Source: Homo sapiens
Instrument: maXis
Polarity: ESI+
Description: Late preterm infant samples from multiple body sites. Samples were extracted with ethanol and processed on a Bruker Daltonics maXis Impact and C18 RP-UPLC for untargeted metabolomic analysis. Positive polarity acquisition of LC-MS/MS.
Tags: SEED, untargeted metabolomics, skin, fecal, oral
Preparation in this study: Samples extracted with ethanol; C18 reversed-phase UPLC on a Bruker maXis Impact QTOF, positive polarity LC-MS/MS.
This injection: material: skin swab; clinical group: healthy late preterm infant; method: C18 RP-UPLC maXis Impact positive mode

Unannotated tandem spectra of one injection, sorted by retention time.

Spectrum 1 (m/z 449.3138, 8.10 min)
133.0883=7,
143.0692=5,
389.3534=4,
447.3219=11,
449.3132=100

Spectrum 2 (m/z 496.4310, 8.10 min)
89.0631=15,
133.0876=16,
365.1966=18,
385.1588=11,
439.1968=11,
441.2204=30,
493.3385=100,
494.3440=57,
494.5771=42

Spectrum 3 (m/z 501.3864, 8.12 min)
442.2200=1,
498.3649=1,
499.3808=2,
501.3873=100

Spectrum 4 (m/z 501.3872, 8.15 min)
177.1652=1,
498.2802=2,
498.3279=1,
499.2969=2,
499.3675=5,
501.3871=100

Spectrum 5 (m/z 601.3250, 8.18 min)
179.0718=9,
259.0391=12,
315.1029=34,
316.1070=5,
471.1833=10,
499.2535=11,
527.2488=14,
545.2604=15,
546.2603=4,
601.3240=100

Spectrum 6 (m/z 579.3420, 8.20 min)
180.9933=43,
199.0037=11,
219.0086=9,
235.0049=38,
237.0576=11,
244.9889=19,
262.9998=100,
264.0035=8,
319.0642=10,
449.2021=7

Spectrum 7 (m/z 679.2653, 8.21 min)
337.1114=39,
338.1167=10,
365.1434=100,
366.1468=24,
367.1526=3,
677.4742=4

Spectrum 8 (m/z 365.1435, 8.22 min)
243.1067=5,
365.1433=100

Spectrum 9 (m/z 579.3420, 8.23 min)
180.9932=45,
199.0038=12,
219.0092=8,
235.0047=39,
237.0571=9,
244.9887=19,
263.0001=100,
264.0029=11,
319.0646=15,
449.2042=9

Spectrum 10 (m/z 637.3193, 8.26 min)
147.1213=6,
325.2052=6,
337.0311=23,
393.0948=34,
394.0966=6,
525.1920=29,
526.1927=9,
581.2549=100,
582.2559=32,
637.3195=35

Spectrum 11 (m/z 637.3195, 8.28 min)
147.1210=7,
325.2068=9,
337.0311=33,
393.0950=40,
394.0940=8,
469.1292=8,
525.1899=33,
581.2550=100,
582.2589=31,
637.3190=33

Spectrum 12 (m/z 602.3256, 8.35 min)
179.0713=33,
259.0411=39,
315.1022=100,
316.1053=15,
365.1443=19,
471.1802=25,
499.2532=25,
527.2479=51,
545.2606=42,
602.3274=59

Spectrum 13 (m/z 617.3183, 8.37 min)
315.1035=32,
389.1783=19,
393.9784=15,
413.9831=15,
456.0003=18,
476.0029=25,
477.9996=32,
540.0156=86,
558.0245=27,
617.3182=100

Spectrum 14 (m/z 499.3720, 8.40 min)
497.2904=3,
497.3554=8,
497.3924=10,
499.3697=100

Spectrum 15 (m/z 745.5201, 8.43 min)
365.1414=3,
669.3965=3,
742.5339=4,
743.5159=8,
745.5213=100

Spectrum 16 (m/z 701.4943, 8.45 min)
133.0835=3,
337.1123=5,
365.1455=8,
698.5036=3,
699.4804=8,
701.4940=100

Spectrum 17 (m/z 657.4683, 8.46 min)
311.2927=1,
337.1095=2,
655.4248=1,
655.4858=2,
657.4658=100

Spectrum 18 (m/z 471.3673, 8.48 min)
133.1016=5,
173.1341=4,
307.1094=8,
363.1767=14,
425.3460=5,
469.3397=12,
469.3723=16,
471.3724=100

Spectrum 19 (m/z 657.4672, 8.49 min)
337.1089=6,
338.1128=4,
340.1216=3,
365.1448=3,
654.4360=4,
655.4490=7,
657.4671=100

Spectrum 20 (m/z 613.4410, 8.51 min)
133.0896=4,
317.1796=8,
395.3634=3,
610.3402=3,
611.4174=28,
611.9184=29,
613.4387=100

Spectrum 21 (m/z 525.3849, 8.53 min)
211.0948=4,
313.2810=4,
522.5701=3,
522.6062=8,
523.3680=14,
525.3855=100

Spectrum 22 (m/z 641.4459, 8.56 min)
117.0920=3,
305.1594=4,
325.2042=29,
326.2080=4,
337.1090=18,
338.1145=3,
455.3462=2,
638.4236=2,
639.4405=4,
641.4453=100

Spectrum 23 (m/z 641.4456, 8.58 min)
117.0934=2,
305.1634=4,
325.2049=17,
326.2130=5,
337.1122=16,
338.1132=2,
612.9259=2,
638.4318=3,
639.4308=3,
641.4448=100

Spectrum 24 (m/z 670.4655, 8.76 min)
117.0931=2,
325.2044=6,
337.1130=2,
365.1446=10,
366.1465=2,
447.2964=2,
667.4135=6,
667.5213=8,
668.4396=3,
670.4651=100

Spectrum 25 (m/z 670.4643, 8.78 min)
118.0999=1,
325.2027=6,
365.1418=5,
366.1387=3,
667.4184=4,
667.5157=8,
667.9198=2,
668.3944=2,
668.5184=3,
670.4669=100

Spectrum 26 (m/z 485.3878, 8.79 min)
163.0794=4,
485.3898=100

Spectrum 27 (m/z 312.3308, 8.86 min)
88.0765=5,
105.0348=23,
135.0816=5,
149.0616=70,
150.0600=5,
310.3193=4,
312.3310=100

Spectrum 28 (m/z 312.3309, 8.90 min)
88.0774=10,
105.0356=38,
116.9730=27,
118.9697=11,
135.0825=23,
139.9895=13,
141.9833=6,
149.0615=100,
150.0608=6,
312.3299=68

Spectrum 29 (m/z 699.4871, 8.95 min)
107.0775=2,
108.0861=2,
117.0945=4,
337.1098=3,
349.1859=3,
447.2888=3,
696.5239=2,
697.4964=3,
699.4851=100

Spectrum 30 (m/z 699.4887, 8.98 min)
117.0928=2,
175.1343=2,
337.1029=3,
389.2557=2,
447.3009=2,
459.3308=2,
621.4342=2,
697.4244=1,
697.4823=1,
699.4852=100

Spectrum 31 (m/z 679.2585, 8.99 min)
117.0919=5,
175.1333=3,
337.1097=43,
338.1122=11,
365.1407=100,
366.1436=20

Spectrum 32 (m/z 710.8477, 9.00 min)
108.0879=8,
115.0761=6,
117.0910=8,
337.1097=9,
365.1399=100,
366.1450=35,
367.1471=8,
447.3061=6,
707.4928=13,
708.5021=12

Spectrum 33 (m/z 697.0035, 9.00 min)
197.1566=28,
337.1193=34,
349.1869=39,
389.2519=27,
447.3006=27,
505.3463=53,
621.4357=33,
693.4769=69,
694.4686=47,
695.4889=100

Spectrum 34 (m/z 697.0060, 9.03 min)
233.1754=15,
337.1124=36,
384.3317=100,
385.3366=20,
401.3544=39,
447.2974=12,
665.6031=33,
693.4568=57,
694.4649=22,
695.4763=23

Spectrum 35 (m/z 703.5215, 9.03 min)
365.1405=36,
384.3308=100,
385.3351=23,
401.3574=39,
665.6060=32,
666.6093=12,
699.9880=74,
700.4835=54,
700.9911=22,
701.5228=24

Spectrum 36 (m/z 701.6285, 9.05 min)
384.3309=87,
385.3363=26,
401.3586=42,
402.3643=14,
665.6040=34,
666.6104=15,
698.4752=23,
698.9777=16,
699.4869=100,
699.9861=77

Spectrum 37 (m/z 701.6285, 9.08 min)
365.1418=11,
384.3310=61,
385.3352=17,
401.3571=31,
665.6068=24,
666.6127=9,
698.4766=37,
698.9787=33,
699.4843=100,
699.9865=64

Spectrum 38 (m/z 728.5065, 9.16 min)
186.1252=2,
505.3436=2,
563.3818=2,
724.9767=3,
725.5045=19,
725.8421=27,
726.1717=19,
726.5121=7,
726.8423=4,
728.5043=100

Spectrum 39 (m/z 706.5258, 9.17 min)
87.0456=11,
108.0885=17,
115.0755=9,
117.0922=24,
137.1073=10,
157.1238=12,
175.1349=17,
233.1768=9,
365.1416=100,
366.1431=16

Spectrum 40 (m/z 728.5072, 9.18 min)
117.0902=1,
389.2542=2,
505.3438=1,
725.4339=2,
725.5044=19,
725.8403=19,
726.1701=11,
726.5107=4,
726.8413=2,
728.5059=100

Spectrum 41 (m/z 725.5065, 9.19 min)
117.0923=27,
157.1281=12,
175.1362=16,
389.2564=13,
505.3430=15,
563.3816=25,
621.4299=12,
723.3990=36,
723.5269=11,
725.5062=100

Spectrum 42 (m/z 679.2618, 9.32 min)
337.1077=52,
338.1104=8,
365.1394=100,
366.1418=25,
677.4689=3

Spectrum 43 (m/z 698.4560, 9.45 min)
175.1352=4,
227.1337=8,
337.1095=6,
384.3326=9,
675.4534=4,
675.9506=7,
680.6595=4,
698.4557=100

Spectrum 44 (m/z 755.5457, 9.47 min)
337.0986=54,
389.2532=100,
447.2962=89,
506.3339=64,
621.4265=96,
679.4701=64

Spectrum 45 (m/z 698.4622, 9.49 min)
337.1103=9,
384.3320=10,
675.4534=10,
675.9612=9,
698.4576=100

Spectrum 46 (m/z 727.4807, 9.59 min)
99.0826=6,
108.0866=12,
117.0925=9,
157.1208=5,
175.1359=5,
389.2567=5,
679.4764=4,
725.5025=48,
725.8371=67,
727.4777=100

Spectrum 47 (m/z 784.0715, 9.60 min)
99.0826=58,
117.0915=57,
157.1028=39,
175.1316=100,
337.1121=60,
389.2557=50,
447.3001=77,
505.3426=94,
679.4708=69,
725.8361=60

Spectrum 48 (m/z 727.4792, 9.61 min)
115.0764=5,
117.0931=10,
157.1251=7,
175.1357=5,
447.2997=6,
621.4256=5,
704.4780=6,
725.5009=42,
725.8348=49,
727.4796=100

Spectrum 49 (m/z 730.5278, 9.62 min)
108.0865=6,
117.0930=10,
166.1293=5,
175.1325=12,
447.2979=7,
704.4902=7,
727.4769=100,
727.9793=65,
728.4857=40,
728.9927=10

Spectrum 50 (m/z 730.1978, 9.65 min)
99.0782=8,
108.0874=13,
117.0917=11,
175.1350=7,
215.1468=7,
704.4762=10,
726.5051=10,
727.4798=100,
727.9782=88,
728.4810=32

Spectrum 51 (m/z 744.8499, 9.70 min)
115.0767=6,
337.1124=6,
409.2957=5,
744.8513=100

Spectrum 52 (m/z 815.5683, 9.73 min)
244.1690=2,
337.1097=8,
389.2646=2,
496.3409=2,
505.3445=3,
525.3528=2,
563.3787=2,
621.4310=2,
815.5670=100

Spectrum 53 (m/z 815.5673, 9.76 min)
117.0912=1,
175.1328=1,
233.1797=1,
331.2291=1,
337.1056=4,
371.2372=2,
447.3012=2,
679.4653=2,
737.5070=2,
815.5668=100

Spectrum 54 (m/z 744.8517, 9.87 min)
99.0831=5,
175.1359=6,
467.3117=13,
496.3363=7,
554.3631=5,
744.8505=100

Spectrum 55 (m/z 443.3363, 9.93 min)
389.1685=5,
441.3182=9,
443.3399=100

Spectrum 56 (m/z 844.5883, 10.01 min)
117.0935=2,
157.1062=1,
186.1274=2,
215.1445=2,
337.1068=2,
447.2885=2,
505.3387=2,
563.3825=2,
621.4225=2,
844.5892=100

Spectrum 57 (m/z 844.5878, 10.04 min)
157.1029=3,
175.1320=2,
337.1095=3,
447.3011=2,
563.3815=3,
737.5190=2,
844.5853=100

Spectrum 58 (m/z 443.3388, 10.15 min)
441.3206=4,
443.3366=100

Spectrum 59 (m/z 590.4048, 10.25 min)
115.0753=3,
203.0923=3,
232.1146=2,
307.1002=2,
505.3449=2,
590.4016=100

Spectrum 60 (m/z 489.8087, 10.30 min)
334.8091=5,
424.8067=9,
487.3646=100
